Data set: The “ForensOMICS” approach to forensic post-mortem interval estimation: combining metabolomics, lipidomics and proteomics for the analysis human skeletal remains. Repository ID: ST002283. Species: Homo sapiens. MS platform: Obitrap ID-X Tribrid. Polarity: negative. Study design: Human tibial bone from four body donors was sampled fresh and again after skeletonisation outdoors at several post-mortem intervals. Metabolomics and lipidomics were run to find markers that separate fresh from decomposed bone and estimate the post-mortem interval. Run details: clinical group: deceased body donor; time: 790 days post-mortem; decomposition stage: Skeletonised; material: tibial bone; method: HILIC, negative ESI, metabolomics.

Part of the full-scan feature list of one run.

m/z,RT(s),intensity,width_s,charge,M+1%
884.975,115,3.2e4,5,-,-
545.118,115,2.9e4,5,-,-
869.079,115,2.7e4,5,-,-
817.068,115,2.6e4,3,-,-
511.078,116,1.3e5,6,1,46
657.457,116,1.2e5,5,1,54
495.200,116,8.5e4,10,1,34
359.186,116,6.8e4,8,-,-
462.161,116,5.4e4,9,-,-
624.320,116,4.3e4,5,-,-
510.233,116,4.2e4,5,-,-
450.924,116,4.0e4,3,-,-
465.072,116,3.6e4,8,-,-
689.385,116,3.4e4,5,-,-
729.496,116,3.3e4,5,-,-
944.642,116,2.9e4,3,-,-
626.056,116,2.9e4,3,-,-
410.160,116,2.9e4,4,-,-
492.975,116,2.4e4,9,-,-
812.420,116,1.3e5,6,1,52
651.407,116,8.6e4,6,-,-
355.174,116,6.3e4,6,-,-
766.431,116,6.0e4,6,-,-
405.087,116,5.9e4,8,-,-
978.627,116,5.4e4,4,-,-
383.141,116,3.9e4,6,-,-
674.398,116,3.7e4,6,-,-
590.335,116,3.1e4,2,-,-
528.068,116,2.9e4,5,-,-
570.336,116,2.8e4,4,-,-
741.586,116,2.7e4,6,-,-
445.131,116,2.7e4,5,-,-
529.302,116,2.4e4,4,-,-
491.248,116,2.4e4,5,-,-
389.075,117,1.1e5,6,1,28
715.433,117,9.0e4,6,-,-
435.080,117,7.3e4,6,1,29
639.403,117,6.5e4,7,1,42
579.066,117,5.9e4,6,-,-
497.216,117,5.6e4,4,-,-
559.344,117,4.8e4,8,-,-
627.500,117,4.7e4,11,1,55
677.409,117,4.1e4,6,-,-
450.060,117,3.8e4,5,-,-
737.454,117,3.3e4,6,-,-
958.660,117,3.1e4,4,-,-
772.483,117,3.0e4,7,-,-
598.079,117,3.0e4,8,-,-
679.134,117,2.6e4,3,-,-
676.395,117,2.5e4,5,-,-
357.012,118,9.0e4,15,1,28
451.020,118,5.9e4,13,-,-
611.147,118,4.4e4,4,-,-
501.204,118,4.1e4,5,-,-
596.378,118,3.7e4,11,-,-
751.574,118,3.5e4,7,-,-
992.642,118,3.2e4,5,-,-
440.287,118,3.0e4,7,-,-
353.268,118,3.0e4,3,-,-
377.299,118,2.4e4,5,-,-
475.173,118,1.1e5,5,1,21
375.023,118,1.1e5,14,-,-
387.285,118,9.3e4,5,1,27
433.216,118,8.8e4,9,-,-
554.332,118,6.6e4,5,-,-
687.380,118,4.7e4,5,-,-
556.992,118,4.6e4,12,1,50
427.283,118,3.2e4,5,-,-
773.376,118,3.1e4,5,-,-
569.191,118,2.7e4,3,-,-
517.221,118,2.7e4,7,-,-
638.333,118,2.6e4,5,-,-
743.512,118,2.6e4,5,-,-
515.300,118,2.4e4,6,-,-
543.160,119,7.5e4,5,-,-
498.026,119,6.1e4,10,-,-
434.010,119,5.4e4,14,-,-
597.078,119,4.5e4,11,-,-
772.374,119,3.5e4,8,-,-
540.092,119,3.4e4,5,-,-
585.005,119,3.3e4,11,-,-
565.014,119,3.0e4,8,-,-
524.248,119,3.0e4,8,-,-
583.025,119,2.8e4,4,-,-
843.155,119,2.6e4,2,-,-
618.351,119,2.6e4,12,-,-
455.336,119,2.5e4,5,-,-
377.020,119,2.4e4,5,-,-
553.329,119,9.3e4,6,-,-
508.029,119,8.5e4,12,-,-
707.181,119,7.6e4,5,-,-
952.703,119,4.7e4,4,-,-
785.557,119,4.2e4,7,1,62
653.084,119,3.8e4,12,-,-
775.168,119,3.8e4,5,-,-
805.620,119,2.9e4,8,-,-
421.045,119,2.7e4,11,-,-
645.151,119,2.4e4,3,-,-
424.176,119,2.3e4,5,-,-
456.342,120,7.1e4,7,-,-
